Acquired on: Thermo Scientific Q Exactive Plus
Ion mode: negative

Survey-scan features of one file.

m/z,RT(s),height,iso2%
319.0675,99,1.1e5,-
125.0358,99,2.0e5,-
275.0103,99,1.2e5,-
316.1519,100,3.0e5,-
215.1042,100,1.7e5,-
127.0403,100,9.2e4,-
145.0508,101,2.4e5,-
680.3004,101,1.1e5,-
302.1363,101,2.6e5,-
235.0728,101,1.0e5,-
358.1739,101,2.4e5,-
194.0497,102,3.7e5,-
144.0669,103,6.3e5,-
180.0531,103,1.1e6,-
230.1151,103,2.9e5,-
569.1005,103,2.3e5,6
273.1462,103,1.3e5,-
159.0666,104,4.6e5,-
138.0563,104,1.1e5,-
249.0921,104,2.9e5,-
138.0199,104,1.0e5,-
213.1250,105,7.2e5,-
263.0713,105,5.8e5,4
287.1367,105,4.3e5,-
245.0607,106,1.2e5,-
218.1038,106,3.9e5,-
159.0666,107,8.0e5,-
230.9973,107,2.0e5,-
260.1259,107,1.0e5,-
318.1313,108,2.1e5,-
219.0780,108,3.8e5,-
205.0358,109,1.1e5,-
393.0683,110,9.6e4,-
163.0616,111,4.8e5,-
277.0870,111,3.0e5,6
287.8367,111,2.6e5,-
335.0992,113,9.7e4,-
359.1580,113,3.5e5,-
495.1710,113,2.3e5,7
478.1808,113,2.1e5,9
88.9882,115,6.9e5,-
304.1520,115,4.2e5,3
346.1262,115,2.7e5,-
278.1152,115,1.9e5,-
331.1781,115,1.1e5,-
181.0371,115,9.3e5,-
611.1379,116,1.6e5,-
331.1630,118,3.6e5,-
229.8614,118,1.8e5,-
264.8304,118,1.6e5,-
206.8551,118,1.2e5,-
88.9882,119,6.4e5,-
211.0730,119,3.0e5,-
373.1736,119,3.2e5,-
233.8741,120,1.7e5,-
318.1677,122,3.4e5,-
202.0726,124,5.9e5,-
488.2008,124,1.3e5,-
288.1207,125,6.9e5,1
346.1626,125,3.3e5,3
147.0666,126,5.6e5,-
274.1415,126,2.4e5,-
1107.3708,127,1.4e5,18
335.0656,128,7.5e5,2
135.0124,130,6.2e5,4
161.9870,130,4.0e5,-
251.1042,130,2.5e5,-
665.2520,130,2.1e5,9
302.1362,132,6.2e5,2
595.1429,132,2.2e5,5
332.1468,132,4.3e5,-
179.0387,132,9.6e4,-
131.0351,133,8.4e5,-
237.8868,134,1.1e5,-
210.8678,134,1.1e5,-
161.9869,136,8.7e5,4
116.9287,137,3.6e5,-
345.1421,137,9.6e4,-
292.1309,138,1.4e5,-
88.9882,139,7.3e5,-
630.3113,139,1.2e5,-
116.9287,139,3.7e5,-
277.0832,141,2.5e5,-
358.0898,141,2.3e5,-
117.0559,142,3.0e5,-
274.1414,142,1.3e5,-
165.0420,143,4.9e5,-
197.0459,144,1.6e5,-
360.1418,144,8.7e5,2
265.1198,145,8.0e5,1
165.0420,145,5.4e5,-
224.0569,145,9.4e4,-
309.1097,147,6.6e5,2
112.9857,147,4.6e5,-
177.0230,148,3.8e5,4
115.0402,148,2.4e5,-
334.1083,148,9.3e4,-
169.9048,149,2.0e5,-
302.1362,150,4.4e5,-
279.0990,150,3.5e5,-
